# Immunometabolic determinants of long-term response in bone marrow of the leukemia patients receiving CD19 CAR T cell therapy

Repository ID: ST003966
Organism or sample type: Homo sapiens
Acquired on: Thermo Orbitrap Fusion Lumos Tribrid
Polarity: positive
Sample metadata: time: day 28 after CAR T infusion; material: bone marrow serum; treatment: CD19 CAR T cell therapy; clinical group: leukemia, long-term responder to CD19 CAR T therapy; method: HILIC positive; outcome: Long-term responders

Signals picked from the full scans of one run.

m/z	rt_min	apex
123.0795	0.04	1.8e6
111.0916	0.04	1.1e6
114.0662	0.04	8.6e5
87.0916	0.04	7.5e5
100.0756	0.04	6.7e5
151.0965	0.04	6.2e5
88.0505	0.04	6.0e5
136.0617	0.04	5.2e5
86.0600	0.04	4.7e5
102.0913	0.04	4.4e5
99.0552	0.04	4.4e5
116.0818	0.04	4.3e5
72.0807	0.04	4.3e5
84.0444	0.04	4.0e5
120.0807	0.04	3.5e5
136.0216	0.04	3.4e5
118.0862	0.04	3.2e5
84.0807	0.04	3.0e5
112.0504	0.04	2.8e5
111.0553	0.04	2.5e5
113.0458	0.04	2.0e5
129.1022	0.04	1.8e5
74.0600	0.04	1.8e5
338.3418	0.05	6.7e5
555.8894	0.05	6.2e5
276.1957	0.05	5.9e5
149.0233	0.05	4.4e5
255.0840	0.05	4.3e5
535.8836	0.05	4.3e5
163.1328	0.05	4.3e5
214.9875	0.05	2.8e5
327.0082	0.05	2.6e5
391.2842	0.05	2.4e5
329.0052	0.05	2.3e5
371.3154	0.05	2.1e5
158.1539	0.05	2.0e5
98.9842	0.05	1.9e5
371.1009	0.05	1.5e5
285.0944	0.06	1.7e6
294.1338	0.06	1.6e6
266.1385	0.06	1.5e6
244.1908	0.06	1.1e6
194.1175	0.06	1.1e6
311.1855	0.06	7.1e5
271.0142	0.06	6.9e5
209.1536	0.06	6.7e5
253.1046	0.06	6.6e5
222.1126	0.06	5.7e5
172.1332	0.06	4.5e5
91.0542	0.06	4.4e5
294.2064	0.06	3.6e5
362.1573	0.06	3.5e5
283.0787	0.06	3.3e5
173.1325	0.06	3.3e5
149.0597	0.06	2.9e5
170.1175	0.06	2.8e5
212.1645	0.06	2.8e5
301.0895	0.06	2.6e5
128.0706	0.06	2.5e5
153.0910	0.06	2.1e5
209.1171	0.06	2.0e5
152.0706	0.06	2.0e5
396.1990	0.06	2.0e5
142.0863	0.06	1.9e5
250.9879	0.06	1.9e5
328.2668	0.06	1.9e5
227.2007	0.06	1.9e5
295.1905	0.06	1.8e5
293.1749	0.06	1.8e5
101.0597	0.06	1.7e5
163.0754	0.06	1.7e5
115.0753	0.06	1.7e5
214.1802	0.06	1.6e5
112.0757	0.07	4.7e5
148.0968	0.07	4.7e5
207.1240	0.07	3.1e5
74.0964	0.08	1.7e6
92.0369	0.08	2.7e5
106.0862	0.08	2.4e5
266.1730	0.08	2.0e5
142.1226	0.08	2.0e5
102.1277	0.09	7.3e5
232.9982	0.09	3.5e5
381.1709	0.09	1.6e5
199.0012	0.10	4.1e5
286.0978	0.10	3.3e5
191.0703	0.10	2.3e5
200.9966	0.10	1.9e5
262.1441	0.11	6.8e5
214.1437	0.11	1.7e5
242.2116	0.12	1.8e5
290.2690	0.12	1.7e5
380.1677	0.12	5.6e5
97.0396	0.14	6.4e5
179.1179	0.14	2.1e5
85.0760	0.17	9.3e5
81.0447	0.17	6.3e5
113.0709	0.17	3.2e5
265.1564	0.17	2.7e5
101.0709	0.17	2.6e5
74.0964	0.19	1.6e6
537.1912	0.19	3.1e5
222.1490	0.21	1.7e5
234.1490	0.24	2.0e5
239.1488	0.27	5.3e5
178.2888	0.27	4.2e5
280.1365	0.28	6.7e5
267.1421	0.28	2.9e5
80.1310	0.29	5.0e5
212.9914	0.29	1.5e5
251.1853	0.31	2.6e5
218.1540	0.32	2.7e5
267.0836	0.32	2.5e5
114.0913	0.33	1.4e6
121.0648	0.33	4.5e5
250.0253	0.33	4.2e5
289.2569	0.33	3.5e5
88.0757	0.33	3.3e5
277.1545	0.33	1.7e5
279.1420	0.34	4.7e5
446.1808	0.36	2.0e5
124.0869	0.37	1.5e6
363.1801	0.37	1.8e5
138.0913	0.39	3.7e5
208.9986	0.40	2.0e5
264.1381	0.40	2.0e5
104.1070	0.42	7.7e5
86.0964	0.42	6.1e5
186.9949	0.42	3.7e5
268.9983	0.42	3.2e5
250.1439	0.43	1.8e5
74.0964	0.45	1.5e6
261.1600	0.45	3.7e5
416.2644	0.45	3.1e5
396.3472	0.45	1.6e5
229.0038	0.46	1.5e6
377.1663	0.46	1.1e6
102.1277	0.46	8.0e5
356.1679	0.46	4.2e5
258.2065	0.46	3.2e5
296.1317	0.46	2.0e5
332.1492	0.46	1.9e5
350.1576	0.48	4.2e5
254.0179	0.48	1.8e5
166.0975	0.49	4.4e5
288.2534	0.50	1.7e6
178.2882	0.50	3.8e5
270.2425	0.50	1.6e5
158.9640	0.51	3.1e5
186.9948	0.51	2.0e5
124.0869	0.52	1.5e6
338.1575	0.52	3.1e5
272.1501	0.52	1.6e5
203.0620	0.53	4.5e5
104.9923	0.54	5.2e5
230.0040	0.54	1.6e5
211.9932	0.57	3.6e5
264.1809	0.58	1.9e5
397.9629	0.59	1.5e5
74.0964	0.60	1.6e6
533.2545	0.61	8.2e5
128.1070	0.61	5.0e5
335.2792	0.61	2.7e5
81.0447	0.63	5.6e5
113.0709	0.63	2.7e5
506.2743	0.63	1.6e5
228.0198	0.64	4.5e5
147.0553	0.64	4.1e5
264.1429	0.65	4.9e5
230.1400	0.65	3.6e5
266.1653	0.66	9.3e5
253.0205	0.66	7.7e5
220.1333	0.66	5.8e5
177.0910	0.66	2.6e5
150.0994	0.67	2.1e5
248.1282	0.68	4.1e5
125.0709	0.68	3.6e5
114.0913	0.69	1.3e6
279.0933	0.69	3.9e5
168.9825	0.69	2.7e5
291.1260	0.69	1.5e5
74.0964	0.71	1.6e6
264.1465	0.71	5.1e5
335.0107	0.73	1.6e6
156.1383	0.73	2.7e5
139.1230	0.74	6.0e5
264.1762	0.74	4.6e5
231.0588	0.74	2.8e5
264.1381	0.74	1.7e5
429.3725	0.75	5.7e5
256.3000	0.75	2.3e5
149.0961	0.76	1.7e6
97.0760	0.76	6.1e5
485.2571	0.76	1.7e5
467.0537	0.77	9.2e5
238.1439	0.77	6.5e5
137.0709	0.77	2.0e5
491.2899	0.77	1.6e5
511.3446	0.77	2.7e5
205.1335	0.77	2.4e5
